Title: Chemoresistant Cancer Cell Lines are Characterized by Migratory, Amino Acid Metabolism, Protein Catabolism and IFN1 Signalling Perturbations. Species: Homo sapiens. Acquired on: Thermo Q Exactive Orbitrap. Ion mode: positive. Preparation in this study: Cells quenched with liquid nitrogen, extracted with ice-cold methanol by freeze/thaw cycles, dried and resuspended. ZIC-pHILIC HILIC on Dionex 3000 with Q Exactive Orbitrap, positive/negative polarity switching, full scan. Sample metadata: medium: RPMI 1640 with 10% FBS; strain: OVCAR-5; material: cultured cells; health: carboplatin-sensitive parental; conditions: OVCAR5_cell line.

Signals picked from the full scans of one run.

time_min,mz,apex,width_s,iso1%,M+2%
3.16,770.6741,1.2e6,10,58,-
3.16,121.0285,1.2e6,14,-,-
3.16,504.3211,8.5e5,9,-,-
3.17,834.5971,2.7e6,18,-,-
3.17,724.5269,2.7e6,14,47,-
3.17,226.1801,2.4e6,14,-,-
3.17,820.6194,2.2e6,31,74,-
3.17,341.3053,2.0e6,8,-,-
3.17,807.5702,1.8e6,14,-,-
3.19,795.6080,3.1e6,31,-,-
3.19,757.5553,2.8e6,18,-,-
3.19,750.5417,2.3e6,15,-,-
3.19,190.0500,1.4e6,14,-,-
3.19,739.6046,1.2e6,17,-,-
3.19,366.3729,1.0e6,11,-,-
3.20,450.3791,2.2e6,25,-,-
3.20,244.1907,2.2e6,11,-,-
3.20,740.6168,1.7e6,14,-,-
3.20,675.6755,1.5e6,12,-,-
3.20,420.2592,1.4e6,15,-,-
3.20,774.6400,1.4e6,4,-,-
3.20,87.6214,1.2e6,14,-,-
3.20,743.5798,1.2e6,23,-,-
3.20,679.5667,1.2e6,16,-,-
3.20,92.0585,7.5e5,28,-,-
3.22,735.5661,3.2e6,34,-,-
3.22,647.4588,2.9e6,14,-,-
3.22,690.5431,2.5e6,29,-,-
3.22,726.6416,1.7e6,36,-,-
3.22,835.6004,1.4e6,21,-,-
3.22,87.2874,9.6e5,14,-,-
3.22,87.1745,9.5e5,14,-,-
3.23,806.5665,3.4e6,15,-,-
3.23,813.6176,2.8e6,25,-,-
3.23,436.3997,2.1e6,19,-,-
3.23,228.1960,1.9e6,18,-,-
3.23,144.9597,1.2e6,7,-,-
3.25,355.3683,3.0e6,24,-,-
3.25,678.5041,3.0e6,22,-,-
3.25,336.3261,2.2e6,42,-,-
3.25,374.2365,9.6e5,55,-,-
3.26,766.5721,2.2e6,18,-,-
3.26,87.1759,1.6e6,17,-,-
3.26,324.8257,1.1e6,23,-,-
3.26,320.3154,9.8e5,5,-,-
3.28,299.2580,2.5e6,22,-,-
3.28,209.1538,1.4e6,13,-,-
3.28,691.5430,1.4e6,7,-,-
3.28,760.6419,1.1e6,5,-,-
3.29,776.5757,1.8e6,19,-,-
3.29,786.7471,1.8e6,21,-,-
3.29,316.2846,1.8e6,21,-,-
3.29,775.5993,1.6e6,9,-,-
3.29,818.6028,1.6e6,18,-,-
3.29,406.3512,1.2e6,10,-,-
3.31,87.3971,2.8e6,34,-,-
3.31,354.3365,2.4e6,18,-,-
3.31,310.3106,1.9e6,35,-,-
3.31,822.6345,1.3e6,27,-,-
3.31,304.2484,9.5e5,14,-,-
3.31,85.8425,7.6e5,14,-,-
3.32,315.1744,2.5e6,52,-,-
3.32,780.5506,1.9e6,16,-,-
3.32,712.5835,1.6e6,12,-,-
3.32,749.6129,1.5e6,11,-,-
3.32,196.6482,1.0e6,24,-,-
3.34,422.3472,2.5e6,19,-,-
3.34,693.5605,1.9e6,18,-,-
3.34,149.0286,7.3e5,6,-,-
3.35,836.6134,1.9e6,20,-,-
3.35,271.2268,1.4e6,11,-,-
3.35,736.5779,1.4e6,22,-,-
3.35,167.0341,1.4e6,25,-,-
3.35,85.8465,8.5e5,52,-,-
3.37,800.6135,2.5e6,28,67,-
3.38,286.2377,3.1e6,23,-,-
3.38,391.3416,2.7e6,34,-,-
3.38,373.2946,2.4e6,25,-,-
3.38,421.3176,1.9e6,19,-,-
3.38,87.6229,1.2e6,24,-,-
3.38,432.3680,9.8e5,16,-,-
3.40,742.5741,2.4e6,4,-,-
3.40,375.3103,1.5e6,12,-,-
3.40,184.0744,8.5e5,40,-,-
3.41,352.3209,9.2e5,19,-,-
3.43,354.2677,1.4e6,24,-,-
3.43,717.5618,1.3e6,33,-,-
3.43,714.5401,1.1e6,5,-,-
3.44,692.5602,3.5e6,48,-,-
3.44,402.3441,1.8e6,28,-,-
3.44,711.5750,1.3e6,22,-,-
3.44,387.2575,1.2e6,18,-,-
3.44,322.8279,1.0e6,6,-,-
3.44,370.3293,9.4e5,21,-,-
3.46,247.2266,2.7e6,21,-,-
3.46,790.6189,2.5e6,26,-,-
3.46,87.1757,1.2e6,4,-,-
3.47,675.5425,2.4e6,16,-,-
3.47,209.1540,9.6e5,36,-,-
3.47,265.2562,6.4e5,12,-,-
3.49,771.6090,2.9e6,40,-,-
3.49,716.5573,2.8e6,24,-,-
3.49,360.3469,2.5e6,24,-,-
3.49,774.5920,2.2e6,6,-,-
3.49,524.2987,1.5e6,24,-,-
3.49,357.2999,1.4e6,36,-,-
3.49,362.2900,9.3e5,26,-,-
3.49,149.1326,8.6e5,10,-,-
3.49,96.8267,7.7e5,7,-,-
3.50,370.3030,2.7e6,17,-,-
3.50,797.6228,1.9e6,43,-,-
3.50,434.3843,1.5e6,26,-,-
3.50,671.5973,1.4e6,40,-,-
3.50,284.2220,1.4e6,19,-,-
3.50,347.2790,1.3e6,19,-,-
3.50,345.1851,1.1e6,31,-,-
3.50,821.6272,8.6e5,9,-,-
3.50,184.0672,8.6e5,36,-,-
3.52,264.2531,2.9e6,19,-,-
3.52,698.6087,2.3e6,39,58,-
3.52,721.5886,2.1e6,40,-,-
3.52,406.3490,1.2e6,19,-,-
3.52,276.1364,1.2e6,10,-,-
3.53,308.2431,2.7e6,14,-,-
3.53,657.5457,2.0e6,24,-,-
3.53,360.3193,1.9e6,52,-,-
3.53,246.1520,1.6e6,14,-,-
3.53,185.1537,1.1e6,15,-,-
3.53,392.3413,9.8e5,33,-,-
3.53,682.5736,9.6e5,14,-,-
3.55,659.5457,2.4e6,22,-,-
3.55,355.2842,2.0e6,25,-,-
3.55,630.5112,1.9e6,20,-,-
3.55,291.2167,1.9e6,14,-,-
3.55,816.6397,1.6e6,40,-,-
3.55,453.8450,1.3e6,45,-,-
3.55,811.6695,9.5e5,6,-,-
3.55,300.2168,6.5e5,9,-,-
3.55,338.3632,6.2e5,5,-,-
3.56,294.1522,1.2e6,37,-,-
3.56,339.2890,1.1e6,20,-,-
3.56,322.8671,1.1e6,43,-,-
3.56,87.1758,9.1e5,19,-,-
3.58,616.3449,2.2e6,16,-,-
3.58,276.2169,1.0e6,17,-,-
3.59,144.9702,1.7e6,26,-,-
3.59,144.9630,1.7e6,43,-,-
3.59,445.1879,7.1e5,10,-,-
3.61,599.3197,2.0e6,25,-,-
3.61,149.1327,8.9e5,10,-,-
3.61,503.7143,8.8e5,14,-,-
3.61,249.1848,8.5e5,19,-,-
3.61,762.5210,7.9e5,9,-,-
3.61,317.3050,6.5e5,8,-,-
3.62,244.2270,1.1e6,30,-,-
3.62,752.5560,9.9e5,6,-,-
3.62,167.1431,9.7e5,24,-,-
3.62,144.9355,7.6e5,12,-,-
3.64,288.2534,3.1e6,39,-,-
3.64,158.0813,2.3e6,17,-,-
3.64,750.5446,1.2e6,14,-,-
3.64,333.2997,1.1e6,10,-,-
3.65,217.1800,3.1e6,14,-,-
3.65,209.1901,2.1e6,18,-,-
3.65,191.1795,1.4e6,15,-,-
3.65,680.5775,1.2e6,14,-,-
3.65,255.1590,9.8e5,8,-,-
3.65,374.3264,8.6e5,9,-,-
3.65,87.6229,8.2e5,5,-,-
3.65,225.1486,7.1e5,9,-,-
3.67,272.1857,1.6e6,10,-,-
3.67,288.2896,1.1e6,24,-,-
3.67,372.2743,1.0e6,9,-,-
3.67,480.3445,6.4e5,11,-,-
3.69,313.2735,2.8e6,38,-,-
3.69,163.0754,1.3e6,11,-,-
3.69,340.2382,8.9e5,12,-,-
3.69,289.2556,8.5e5,33,-,-
3.69,466.3289,6.8e5,53,-,-
3.69,219.1745,6.5e5,9,-,-
3.70,144.9935,2.2e6,16,-,-
3.70,331.2049,2.1e6,14,-,-
3.70,239.1276,1.7e6,14,-,-
3.70,711.5749,1.5e6,25,-,-
3.70,339.2890,1.3e6,19,-,-
3.70,158.1540,9.9e5,11,-,-
3.70,505.7134,9.8e5,5,-,-
3.70,525.3733,8.6e5,11,-,-
3.72,144.9933,2.1e6,30,-,-
3.72,480.3102,1.3e6,43,-,-
3.72,447.3105,1.2e6,11,-,-
3.72,199.1692,8.3e5,11,-,-
3.72,146.9981,7.3e5,18,-,-
3.73,228.1957,2.5e6,20,-,-
3.73,144.9979,1.4e6,30,-,-
3.73,286.2733,6.6e5,8,-,-
3.76,589.6454,1.1e6,74,-,-
3.76,387.3356,7.6e5,5,-,-
3.78,563.4524,1.4e6,11,-,-
3.78,144.9664,1.1e6,8,-,-
